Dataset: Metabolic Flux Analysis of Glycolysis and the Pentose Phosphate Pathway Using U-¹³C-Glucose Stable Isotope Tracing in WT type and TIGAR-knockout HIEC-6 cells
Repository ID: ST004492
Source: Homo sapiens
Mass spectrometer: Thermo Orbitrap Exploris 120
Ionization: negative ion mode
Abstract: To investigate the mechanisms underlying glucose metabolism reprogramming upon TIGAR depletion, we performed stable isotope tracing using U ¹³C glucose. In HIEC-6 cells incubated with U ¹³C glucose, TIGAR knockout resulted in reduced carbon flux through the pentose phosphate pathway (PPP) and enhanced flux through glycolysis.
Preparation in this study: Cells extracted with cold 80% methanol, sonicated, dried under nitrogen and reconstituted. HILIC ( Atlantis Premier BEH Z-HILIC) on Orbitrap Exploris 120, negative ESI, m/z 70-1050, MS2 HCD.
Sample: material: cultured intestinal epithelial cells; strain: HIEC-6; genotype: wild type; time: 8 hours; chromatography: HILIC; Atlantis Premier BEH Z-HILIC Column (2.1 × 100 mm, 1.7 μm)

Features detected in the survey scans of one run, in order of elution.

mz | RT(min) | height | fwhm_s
96.9696 | 5.53 | 3.2e5 | 2
174.0165 | 5.53 | 2.1e5 | 2
216.9446 | 5.53 | 8.0e5 | 1
217.8539 | 5.54 | 1.4e6 | 2
111.0200 | 5.54 | 2.7e5 | 1
78.9590 | 5.54 | 3.9e5 | 2
316.8901 | 5.54 | 2.8e5 | 5
96.9696 | 5.55 | 9.4e5 | 1
120.0316 | 5.55 | 2.0e5 | 5
744.9955 | 5.55 | 3.7e5 | 3
732.0406 | 5.55 | 2.3e5 | 3
645.5248 | 5.55 | 2.3e5 | 2
200.8512 | 5.55 | 1.8e5 | 3
480.1835 | 5.55 | 1.7e5 | 3
179.8920 | 5.56 | 1.2e6 | 2
193.9032 | 5.56 | 6.8e5 | 1
273.9417 | 5.56 | 4.0e5 | 2
634.5336 | 5.56 | 3.7e5 | 2
172.0006 | 5.56 | 3.0e5 | 1
743.9973 | 5.56 | 2.9e5 | 3
639.0474 | 5.56 | 2.3e5 | 2
628.5578 | 5.56 | 1.8e5 | 2
637.0437 | 5.56 | 1.7e5 | 2
214.8593 | 5.56 | 1.6e6 | 2
349.9033 | 5.56 | 1.2e6 | 1
634.0763 | 5.56 | 1.2e6 | 3
617.1111 | 5.56 | 1.1e6 | 2
268.9160 | 5.56 | 1.0e6 | 1
712.0196 | 5.56 | 1.0e6 | 1
178.8842 | 5.56 | 7.9e5 | 1
199.8510 | 5.56 | 7.6e5 | 2
135.8950 | 5.56 | 7.0e5 | 2
111.0200 | 5.56 | 6.0e5 | 2
650.0377 | 5.56 | 5.6e5 | 3
197.8950 | 5.56 | 5.4e5 | 1
661.9939 | 5.56 | 5.0e5 | 3
270.9227 | 5.56 | 5.0e5 | 1
619.1176 | 5.56 | 4.9e5 | 2
114.9493 | 5.56 | 4.5e5 | 4
99.9257 | 5.56 | 4.4e5 | 7
494.0470 | 5.56 | 4.4e5 | 2
159.9392 | 5.56 | 3.9e5 | 4
364.9677 | 5.56 | 3.7e5 | 2
253.9155 | 5.56 | 3.6e5 | 1
631.0661 | 5.56 | 3.3e5 | 2
305.5436 | 5.56 | 3.1e5 | 2
235.9049 | 5.56 | 3.1e5 | 1
316.7790 | 5.56 | 3.1e5 | 2
563.0686 | 5.56 | 3.0e5 | 2
727.9815 | 5.56 | 2.9e5 | 2
181.9001 | 5.56 | 2.7e5 | 1
194.9003 | 5.56 | 2.6e5 | 1
637.5431 | 5.56 | 2.3e5 | 2
345.0089 | 5.56 | 2.3e5 | 2
633.0727 | 5.56 | 2.3e5 | 2
634.0343 | 5.56 | 2.2e5 | 2
704.0051 | 5.56 | 2.2e5 | 1
330.9923 | 5.56 | 2.1e5 | 1
558.0646 | 5.56 | 2.0e5 | 2
648.5340 | 5.56 | 1.9e5 | 2
265.0425 | 5.56 | 1.8e5 | 2
711.0163 | 5.56 | 1.7e5 | 1
684.0517 | 5.56 | 1.7e5 | 1
96.9696 | 5.56 | 1.7e6 | 2
302.5335 | 5.56 | 1.1e6 | 2
78.9590 | 5.56 | 8.9e5 | 2
269.9316 | 5.56 | 7.0e5 | 1
662.9921 | 5.56 | 5.9e5 | 2
201.0710 | 5.56 | 5.7e5 | 3
197.9027 | 5.56 | 4.5e5 | 1
172.0008 | 5.56 | 4.4e5 | 1
222.9016 | 5.56 | 3.9e5 | 2
203.0822 | 5.56 | 2.1e5 | 1
669.0119 | 5.56 | 2.0e5 | 2
198.8932 | 5.56 | 1.8e5 | 1
135.8948 | 5.57 | 9.3e5 | 2
203.0866 | 5.57 | 7.1e5 | 2
191.9839 | 5.57 | 7.1e5 | 8
399.9738 | 5.57 | 6.1e5 | 1
132.9002 | 5.57 | 4.5e5 | 14
710.0617 | 5.57 | 3.0e5 | 3
644.0303 | 5.57 | 2.7e5 | 3
668.0137 | 5.57 | 2.0e5 | 2
405.9942 | 5.57 | 1.9e5 | 1
215.8595 | 5.57 | 1.8e5 | 2
168.9893 | 5.58 | 4.2e5 | 5
176.8953 | 5.59 | 7.8e5 | 5
300.0490 | 5.59 | 5.3e5 | 2
137.8919 | 5.59 | 2.9e5 | 9
192.9114 | 5.60 | 9.6e5 | 2
117.9287 | 5.61 | 1.4e6 | 3
135.8948 | 5.61 | 7.7e5 | 2
191.9839 | 5.61 | 6.8e5 | 4
114.9341 | 5.61 | 6.7e5 | 4
211.9292 | 5.61 | 2.5e5 | 4
274.1045 | 5.61 | 1.8e5 | 2
481.9828 | 5.61 | 2.4e5 | 4
236.9712 | 5.61 | 1.5e6 | 19
117.9287 | 5.62 | 1.5e6 | 2
99.9257 | 5.62 | 3.5e5 | 1
174.0408 | 5.62 | 2.7e5 | 2
270.0031 | 5.62 | 1.7e5 | 20
317.9768 | 5.63 | 2.3e5 | 4
399.9798 | 5.63 | 1.7e5 | 4
135.8948 | 5.64 | 7.4e5 | 2
78.9590 | 5.64 | 5.7e5 | 2
214.8594 | 5.65 | 1.4e6 | 1
218.8519 | 5.65 | 7.1e5 | 1
199.8510 | 5.65 | 6.0e5 | 1
292.8367 | 5.65 | 4.0e5 | 1
276.8205 | 5.65 | 3.3e5 | 1
215.8595 | 5.65 | 1.8e5 | 1
333.0594 | 5.65 | 1.2e6 | 2
198.9177 | 5.65 | 8.6e5 | 1
213.9083 | 5.65 | 7.2e5 | 5
202.9690 | 5.65 | 4.8e5 | 2
180.8999 | 5.65 | 4.3e5 | 1
589.7588 | 5.65 | 3.1e5 | 2
426.0127 | 5.65 | 2.8e5 | 2
195.9922 | 5.65 | 2.2e5 | 1
349.8409 | 5.66 | 1.2e6 | 7
254.9133 | 5.66 | 8.8e5 | 1
350.8386 | 5.66 | 4.6e5 | 7
251.8641 | 5.66 | 3.4e5 | 6
331.8305 | 5.66 | 3.2e5 | 4
374.9109 | 5.66 | 3.0e5 | 5
348.8431 | 5.66 | 1.1e6 | 7
416.8501 | 5.66 | 7.0e5 | 5
330.8327 | 5.66 | 3.4e5 | 1
259.8585 | 5.66 | 3.1e5 | 6
416.8427 | 5.67 | 8.7e5 | 4
318.9199 | 5.67 | 4.3e5 | 4
554.7790 | 5.67 | 2.7e5 | 4
267.9621 | 5.67 | 2.7e5 | 4
335.8792 | 5.67 | 2.0e5 | 2
300.9093 | 5.67 | 1.9e5 | 3
196.9507 | 5.67 | 9.8e5 | 4
80.9633 | 5.67 | 8.2e5 | 1
556.7865 | 5.67 | 2.6e5 | 5
521.9835 | 5.67 | 2.4e5 | 4
169.9851 | 5.67 | 2.2e5 | 2
223.9871 | 5.67 | 2.1e5 | 2
452.8017 | 5.67 | 1.9e5 | 2
412.8823 | 5.68 | 1.0e6 | 6
216.8537 | 5.68 | 6.9e5 | 1
196.8865 | 5.68 | 3.4e5 | 4
415.8452 | 5.68 | 1.1e6 | 4
258.8506 | 5.68 | 9.2e5 | 6
412.8698 | 5.68 | 9.1e5 | 5
177.9402 | 5.68 | 5.7e5 | 2
232.9024 | 5.68 | 3.9e5 | 3
330.8794 | 5.68 | 3.4e5 | 6
534.8048 | 5.68 | 3.4e5 | 5
397.8898 | 5.68 | 3.2e5 | 4
676.7449 | 5.68 | 2.3e5 | 3
274.8669 | 5.68 | 2.1e5 | 5
252.8617 | 5.68 | 1.8e5 | 4
220.9312 | 5.68 | 1.8e5 | 6
428.8563 | 5.68 | 1.7e5 | 2
488.8773 | 5.69 | 1.1e6 | 4
80.9633 | 5.69 | 7.1e5 | 2
298.8585 | 5.69 | 5.2e5 | 5
202.9324 | 5.69 | 5.1e5 | 5
610.7996 | 5.69 | 4.6e5 | 4
782.8080 | 5.69 | 3.1e5 | 3
728.7951 | 5.69 | 2.4e5 | 7
804.7896 | 5.69 | 1.9e5 | 3
634.7454 | 5.69 | 1.9e5 | 4
446.8201 | 5.69 | 1.6e6 | 7
398.8861 | 5.69 | 1.4e6 | 5
296.8949 | 5.69 | 6.3e5 | 6
666.7194 | 5.69 | 2.1e5 | 4
607.1726 | 5.69 | 1.8e5 | 2
96.9676 | 5.70 | 1.7e6 | 4
201.0710 | 5.70 | 1.6e6 | 5
586.8541 | 5.70 | 6.3e5 | 4
684.8306 | 5.70 | 5.0e5 | 3
510.8589 | 5.70 | 4.3e5 | 2
160.9297 | 5.70 | 3.9e5 | 4
732.7223 | 5.70 | 2.8e5 | 3
176.9441 | 5.70 | 2.6e5 | 5
706.8128 | 5.70 | 2.3e5 | 4
632.7819 | 5.70 | 1.8e5 | 4
279.9491 | 5.70 | 1.7e5 | 5
448.8154 | 5.70 | 6.8e5 | 7
180.8827 | 5.70 | 5.6e5 | 8
608.8363 | 5.70 | 2.6e5 | 4
607.1621 | 5.70 | 2.4e5 | 5
176.8899 | 5.70 | 1.0e6 | 5
176.9401 | 5.70 | 9.5e5 | 4
260.9391 | 5.70 | 5.8e5 | 5
250.8662 | 5.70 | 4.1e5 | 7
96.9734 | 5.70 | 4.0e5 | 3
296.8695 | 5.70 | 2.0e5 | 3
238.8996 | 5.70 | 1.7e5 | 4
254.9133 | 5.71 | 1.2e6 | 2
96.9717 | 5.71 | 1.0e6 | 2
96.9724 | 5.71 | 4.8e5 | 3
630.8182 | 5.71 | 3.2e5 | 7
158.9277 | 5.71 | 2.6e5 | 3
